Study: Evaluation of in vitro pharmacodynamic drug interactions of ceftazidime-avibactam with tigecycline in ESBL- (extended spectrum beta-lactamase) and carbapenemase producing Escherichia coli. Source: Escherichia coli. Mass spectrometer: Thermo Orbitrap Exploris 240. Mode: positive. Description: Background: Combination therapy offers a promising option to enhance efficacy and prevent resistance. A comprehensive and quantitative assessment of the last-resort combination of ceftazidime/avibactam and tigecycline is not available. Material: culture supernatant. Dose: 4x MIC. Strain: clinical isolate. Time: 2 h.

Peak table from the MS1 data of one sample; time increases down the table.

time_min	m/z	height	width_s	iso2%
8.33	742.7604	6.5e5	9	-
8.35	410.8559	4.7e6	10	62
8.35	305.1081	3.6e6	7	-
8.35	342.8684	2.4e6	7	-
8.35	468.8144	1.7e6	6	-
8.35	470.8114	1.7e6	6	-
8.35	344.8655	1.6e6	8	-
8.35	536.8017	1.5e6	7	-
8.35	283.1262	1.4e6	7	-
8.35	538.7986	1.4e6	6	-
8.35	385.0487	1.3e6	6	28
8.35	604.7889	1.2e6	6	-
8.35	596.7570	1.1e6	6	-
8.35	606.7858	1.0e6	10	-
8.35	594.7601	9.3e5	5	-
8.35	664.7444	8.3e5	5	-
8.35	274.8811	7.0e5	6	-
8.35	662.7473	5.8e5	5	-
8.35	472.8083	5.7e5	6	-
8.36	261.1443	4.3e6	7	-
8.36	206.8937	3.0e6	7	-
8.36	402.8242	2.7e6	6	-
8.36	400.8271	2.6e6	6	-
8.36	392.7953	1.9e6	6	-
8.36	208.8908	1.9e6	8	-
8.36	390.7983	1.5e6	6	-
8.36	460.7826	1.4e6	6	-
8.36	332.8396	1.2e6	6	-
8.36	528.7697	1.2e6	6	-
8.36	458.7856	1.1e6	6	-
8.36	518.7411	1.1e6	6	-
8.36	394.7924	1.0e6	6	-
8.36	334.8367	1.0e6	6	-
8.36	526.7728	1.0e6	6	-
8.36	445.2506	9.6e5	6	-
8.36	363.0668	9.0e5	6	33
8.36	322.8108	8.4e5	6	-
8.36	404.8212	8.4e5	6	-
8.36	423.2687	7.9e5	6	-
8.36	586.7282	7.5e5	6	-
8.36	479.2348	7.4e5	6	-
8.36	654.7155	6.7e5	5	-
8.36	462.7795	6.6e5	6	-
8.36	530.7668	6.6e5	6	-
8.36	510.7094	6.4e5	6	-
8.36	576.6995	6.3e5	6	-
8.36	520.7381	6.3e5	6	-
8.36	516.7440	6.1e5	6	-
8.36	452.7509	6.0e5	6	-
8.38	82.9447	7.1e6	5	-
8.38	324.8078	1.0e6	7	-
8.38	450.7538	9.6e5	6	-
8.38	440.7251	8.4e5	6	-
8.38	196.8649	8.1e5	7	-
8.38	382.7665	8.1e5	7	-
8.38	508.7123	7.3e5	6	-
8.38	254.8235	7.1e5	7	-
8.38	380.7694	6.0e5	6	-
8.38	448.7569	5.9e5	6	-
8.38	442.7221	5.8e5	6	-
8.40	430.6963	1.1e6	6	-
8.40	432.6932	1.0e6	6	-
8.40	256.8205	9.3e5	7	-
8.40	198.8620	8.7e5	7	-
8.40	312.7820	7.4e5	6	-
8.40	316.7760	6.9e5	6	-
8.40	490.6518	6.7e5	6	-
8.41	314.7791	1.1e6	6	-
8.43	230.1497	3.6e6	12	-
8.44	122.0810	7.0e6	5	-
8.44	242.1498	7.9e5	11	-
8.46	86.0963	5.5e6	11	-
8.47	72.0806	4.4e6	11	-
8.47	164.9203	1.5e6	11	-
8.47	435.2712	8.3e5	9	-
8.47	247.1083	7.3e5	5	-
8.49	263.0977	2.0e6	12	-
8.49	313.1244	1.2e6	8	-
8.49	331.0850	6.4e5	7	-
8.50	291.0925	9.0e5	6	-
8.50	261.0456	8.8e5	6	-
8.50	320.1190	8.7e5	11	-
8.50	297.1894	8.7e5	8	-
8.50	142.9384	7.3e5	19	-
8.52	118.0861	7.1e6	8	-
8.52	401.1769	7.4e5	8	-
8.53	86.0963	7.0e6	5	-
8.53	379.1950	2.2e6	6	-
8.53	219.0714	9.7e5	6	-
8.55	276.1551	3.3e6	7	-
8.55	298.1370	2.8e6	8	-
8.55	403.1755	1.1e6	7	-
8.55	173.1283	1.1e6	6	-
8.55	129.1021	5.7e5	10	-
8.56	201.1233	1.1e6	11	-
8.56	400.2076	8.4e5	6	-
8.56	351.1661	8.0e5	6	-
8.56	194.1021	7.3e5	8	-
8.58	72.0806	5.2e6	6	-
8.58	364.1977	6.4e5	9	-
8.59	291.1425	6.7e6	19	-
8.59	166.0861	6.0e6	14	-
8.59	289.0905	1.1e6	11	-
8.61	120.0806	1.7e6	15	-
8.61	228.1705	7.7e5	25	-
8.61	386.1919	6.3e5	7	-
8.61	241.1157	5.9e5	5	-
8.63	458.3334	1.2e6	7	-
8.63	221.0031	6.5e5	7	-
8.63	610.3187	6.5e5	15	-
8.63	436.1800	6.3e5	8	-
8.63	325.1480	6.0e5	6	-
8.64	72.0806	6.2e6	6	-
8.64	317.1105	1.5e6	6	-
8.64	244.1371	9.6e5	9	-
8.64	317.1817	7.8e5	7	-
8.64	703.3375	5.9e5	9	-
8.66	132.0654	1.5e6	7	-
8.67	547.1059	7.9e5	10	-
8.67	188.1049	6.1e5	6	-
8.69	166.0861	6.8e6	6	-
8.69	277.1180	7.0e5	5	-
8.70	401.2868	4.0e6	13	-
8.70	269.1679	1.4e6	15	-
8.72	175.1076	6.5e6	10	-
8.72	189.1232	1.7e6	33	-
8.72	269.1510	1.2e6	14	-
8.72	459.2557	1.0e6	12	-
8.72	133.1051	1.0e6	36	-
8.72	296.1354	8.0e5	6	-
8.73	460.3126	1.1e6	14	-
8.73	227.6548	6.6e5	19	-
8.73	388.1511	5.8e5	25	-
8.73	410.1920	5.7e5	6	-
8.75	237.0902	5.4e6	10	5
8.75	270.1578	2.3e6	12	-
8.75	120.0806	1.7e6	19	-
8.75	445.2290	8.2e5	15	-
8.75	447.2445	7.4e5	6	-
8.75	223.1552	6.9e5	9	-
8.75	110.0704	6.0e5	14	-
8.75	604.2694	5.8e5	8	-
8.76	166.0861	7.2e6	10	-
8.76	90.0548	3.7e6	5	-
8.76	364.1613	2.3e6	11	-
8.78	72.0806	6.7e6	14	-
8.78	391.2366	6.3e5	13	-
8.80	276.1373	1.1e6	12	-
8.81	150.0582	4.7e6	28	-
8.81	332.1814	2.2e6	6	-
8.81	133.0316	1.1e6	28	-
8.81	354.1633	1.1e6	6	-
8.81	226.1549	9.6e5	44	-
8.81	346.1970	7.9e5	10	-
8.83	260.1603	3.1e6	6	-
8.83	366.1630	2.8e6	5	-
8.83	268.1267	1.1e6	7	-
8.83	86.0599	1.0e6	9	-
8.83	282.1422	8.9e5	6	-
8.83	424.2075	7.9e5	5	-
8.83	246.1446	7.5e5	15	-
8.83	269.1725	7.2e5	12	-
8.84	393.1802	2.7e6	10	5
8.84	216.1341	1.0e6	8	-
8.84	431.2498	6.7e5	12	-
8.84	145.0970	6.6e5	7	-
8.86	269.1106	1.9e6	7	-
8.86	415.1620	1.8e6	9	-
8.86	197.0895	1.7e6	7	-
8.87	70.0650	6.0e6	12	-
8.87	370.2083	1.5e6	11	-
8.87	285.1667	1.4e6	7	-
8.87	192.0865	1.2e6	7	-
8.89	414.1981	4.5e6	7	-
8.89	227.1001	3.9e6	7	-
8.89	104.0705	3.8e6	4	-
8.89	275.2075	3.6e6	38	-
8.89	289.1867	1.1e6	12	-
8.89	410.1919	9.3e5	6	-
8.89	558.2873	7.1e5	10	-
8.90	253.1181	4.6e6	16	-
8.90	159.1126	1.9e6	7	-
8.90	339.1661	1.7e6	15	-
8.90	281.1129	1.0e6	10	-
8.90	317.1816	9.4e5	6	-
8.90	245.1376	9.1e5	8	-
8.90	426.2457	8.4e5	14	-
8.90	272.1602	7.9e5	10	-
8.90	541.3451	7.4e5	6	-
8.92	182.0810	1.2e6	36	-
8.93	543.2630	1.1e6	6	-
8.93	94.0619	8.6e5	7	-
8.95	251.1407	4.7e6	8	-
8.95	559.3805	2.9e6	8	-
8.95	332.1813	2.7e6	6	-
8.95	354.1631	1.8e6	5	-
8.95	299.1000	1.1e6	6	-
8.95	148.0603	9.4e5	7	-
8.95	250.1444	8.8e5	13	-
8.95	263.1483	8.6e5	14	-
8.95	359.2798	6.5e5	13	-
8.95	359.2501	6.2e5	7	-
8.96	176.0915	1.4e6	6	-
8.96	329.1816	6.6e5	6	-
8.98	86.0960	4.7e6	4	-
8.98	122.0739	1.5e6	6	-
8.98	348.1762	1.0e6	13	-
8.98	360.2618	1.0e6	16	-
8.98	304.2996	9.2e5	84	-
8.98	302.1820	7.7e5	11	-
8.98	465.2066	7.0e5	11	-
8.98	106.0747	6.3e5	11	-
9.00	291.0972	6.5e5	11	-
9.01	381.2470	6.2e6	10	-
9.01	488.2863	2.9e6	15	-
9.01	373.2806	1.7e6	21	-
9.01	443.2243	1.7e6	10	-
9.01	519.2290	1.5e6	5	-
9.01	393.2493	8.9e5	23	-
9.03	123.0779	5.9e6	11	-
9.03	334.1395	1.7e6	9	-
9.03	228.4167	1.5e6	10	-
9.03	242.1861	9.2e5	86	-
9.03	717.5220	6.0e5	8	-
9.04	521.2810	4.0e6	6	-
9.04	262.1409	7.5e5	10	-
9.06	489.2549	3.6e6	13	-
9.06	386.1920	2.2e6	7	-
9.06	575.3027	1.7e6	7	-
9.06	511.2371	9.7e5	13	-
9.06	144.0630	6.4e5	11	-
9.07	336.1914	2.6e6	7	-
9.07	87.0439	1.6e6	9	-
9.07	622.3286	9.5e5	11	-
9.07	442.2292	8.1e5	7	-
9.07	539.2818	7.8e5	13	-
9.07	673.4233	7.0e5	6	-
9.07	164.0293	6.3e5	8	-
9.09	337.1479	2.3e6	7	-
9.09	308.1238	2.1e6	12	-
9.09	384.1739	1.6e6	14	-
9.09	531.2765	1.2e6	6	-
9.09	193.1314	1.0e6	7	-
9.09	502.2502	6.8e5	5	-
9.09	83.0603	6.5e5	11	-
9.11	362.1918	6.3e6	19	-
9.11	244.1290	2.1e6	6	-
9.11	473.2349	1.3e6	9	-
9.11	124.0787	1.3e6	8	-
9.11	84.0442	1.0e6	8	-
9.11	712.3611	7.8e5	6	-
9.12	414.1979	2.4e6	9	-
9.12	421.2555	1.3e6	8	-
9.12	596.3030	1.0e6	14	-
9.12	505.2320	9.8e5	14	-
9.12	556.2716	9.1e5	7	-
9.12	70.0638	9.0e5	7	-
9.12	218.1152	8.8e5	11	-
9.12	184.0714	7.7e5	7	-
9.12	393.1795	7.3e5	5	-
9.12	410.2032	5.8e5	10	-
9.14	70.0650	5.8e6	9	-
9.14	301.1503	2.9e6	8	-
9.14	122.0873	1.8e6	13	-
9.14	495.2168	7.2e5	7	-
9.14	148.0967	6.2e5	9	-
9.14	199.1075	5.7e5	13	-
9.14	623.3498	5.7e5	12	-
9.17	359.1922	1.2e6	12	-
9.17	409.1714	7.1e5	7	-
9.18	424.2074	2.3e6	6	-
9.18	134.0810	1.9e6	9	-
9.18	332.3308	1.5e6	148	-
9.18	283.1397	1.5e6	9	-
9.18	98.0599	5.9e5	9	-
9.18	189.0868	5.8e5	12	-
9.18	738.3770	5.8e5	10	-
9.20	283.1261	5.3e6	5	-
9.20	521.2811	4.1e6	5	-
9.20	368.2288	2.4e6	11	-
9.20	332.1812	2.1e6	6	-
9.20	217.1291	1.9e6	11	-
9.20	86.0599	1.3e6	8	-
9.20	543.2634	9.4e5	5	-
9.20	306.1656	9.1e5	7	-
9.20	287.1032	8.7e5	14	-
9.20	262.1409	7.5e5	6	-
9.20	428.2136	6.0e5	11	-
9.21	148.0603	9.4e5	6	-
9.21	367.1585	7.2e5	13	-
9.21	176.1028	7.0e5	13	-
9.23	86.0963	7.0e6	12	-
9.23	102.0548	6.7e6	16	-
9.23	475.2394	2.9e6	12	-
9.23	122.0863	7.7e5	13	-
9.23	159.0762	6.0e5	10	-
9.24	322.1428	2.7e6	10	-
9.24	146.0810	8.2e5	29	-
9.26	118.0861	6.5e6	14	-
9.26	166.0860	6.4e6	4	-
9.26	283.1287	4.1e6	6	-
9.26	357.1765	4.0e6	14	-
9.26	589.3659	2.4e6	12	-
9.26	334.1393	1.4e6	7	-
9.26	271.1511	8.2e5	6	-
9.27	318.1656	1.6e6	16	-
9.27	349.1503	1.3e6	6	-
9.27	455.2244	7.3e5	11	-
9.27	474.2553	5.7e5	9	-
9.29	239.1025	2.5e6	6	-
9.29	345.1878	9.3e5	7	-
9.31	502.3341	5.2e6	10	-
9.31	403.1755	2.8e6	7	-
9.31	487.2504	1.1e6	11	-
9.31	398.2394	9.9e5	19	-
9.31	287.1169	8.5e5	9	-
9.31	232.1735	6.2e5	150	-
9.34	386.1918	2.0e6	9	26
9.34	383.2034	9.2e5	11	-
9.34	463.1853	6.2e5	10	-
9.37	388.1509	2.4e6	12	-
9.37	444.3176	1.6e6	10	-
9.37	724.3725	1.2e6	7	-
9.37	581.2954	7.5e5	7	-
9.37	269.1103	6.4e5	5	-
9.38	70.0650	6.3e6	6	-
9.38	182.0922	5.4e6	13	-
9.38	74.0599	4.6e6	9	-
9.38	199.1075	2.2e6	9	-
9.38	249.0980	1.4e6	10	-
9.40	482.2353	7.7e5	7	-
9.41	86.0963	6.3e6	6	-
9.41	289.0904	9.3e5	10	-
9.41	421.1745	6.4e5	7	-
9.43	120.0806	1.7e6	32	-
9.43	386.2031	1.4e6	10	-
9.43	303.1448	8.2e5	11	-
9.43	188.0350	8.1e5	8	-
9.43	408.1851	5.9e5	8	-
9.45	75.0262	6.8e5	8	-
9.46	86.0963	6.1e6	6	-
9.46	393.2493	3.0e6	12	-
9.46	265.1293	2.2e6	9	-
9.46	467.2608	1.1e6	8	-
9.46	149.0265	9.8e5	9	-
9.46	287.1478	9.6e5	8	-
9.46	456.3176	9.5e5	15	-
9.46	487.2029	9.2e5	6	-
9.46	325.1503	7.8e5	17	-
9.46	74.0235	7.1e5	5	-
9.48	538.2139	6.0e5	7	-
9.49	70.0650	7.1e6	23	-
9.49	174.0952	4.5e6	11	-
9.49	304.1500	1.5e6	15	-
9.51	279.1449	5.5e6	10	-
9.51	74.0599	3.2e6	4	-
9.51	198.1236	6.7e5	15	-
9.51	476.2824	6.3e5	8	-
9.52	90.0548	5.9e6	14	-
9.52	345.1766	2.8e6	8	-
9.52	440.2249	2.0e6	7	23
9.52	431.2133	1.6e6	17	-
9.52	487.2394	9.4e5	12	-
9.52	269.1106	5.7e5	7	-
9.54	166.0861	6.5e6	12	-
9.54	86.0963	5.7e6	3	-
9.54	183.1126	1.4e6	5	-
9.54	368.1926	1.2e6	8	-
9.54	222.0760	7.6e5	6	-
9.54	375.1694	6.5e5	8	-
9.55	261.0902	4.9e6	6	6
9.55	72.0806	4.7e6	33	-
9.55	150.0581	4.3e6	37	-
9.55	228.1563	1.8e6	6	-
9.57	86.0963	6.1e6	3	-
9.57	475.2395	1.9e6	12	-
9.57	301.0826	1.0e6	11	-
9.57	642.3083	1.0e6	7	-
9.57	365.1052	6.7e5	6	-
9.58	449.2141	3.5e6	6	-
9.58	558.2875	2.9e6	9	7
9.58	373.2555	2.5e6	10	-
9.58	553.8008	2.1e6	21	-
9.58	302.1820	2.0e6	10	-
9.58	315.1773	9.6e5	7	-
9.58	276.1552	6.6e5	8	-
9.60	244.1290	5.0e6	7	-
9.60	465.2010	3.9e6	8	7
9.60	189.1232	2.2e6	23	-
9.60	180.0865	2.1e6	7	-
9.60	495.2557	1.0e6	14	-
9.60	459.2447	8.8e5	11	-
9.60	652.2930	6.9e5	8	-
9.62	166.0861	6.9e6	8	-
9.62	362.1919	1.2e6	9	-
9.62	506.2968	1.2e6	17	-
9.63	543.2766	9.5e5	10	-
9.63	303.1296	7.8e5	10	-
9.65	736.3611	2.7e6	16	-
9.65	193.1314	1.9e6	14	-
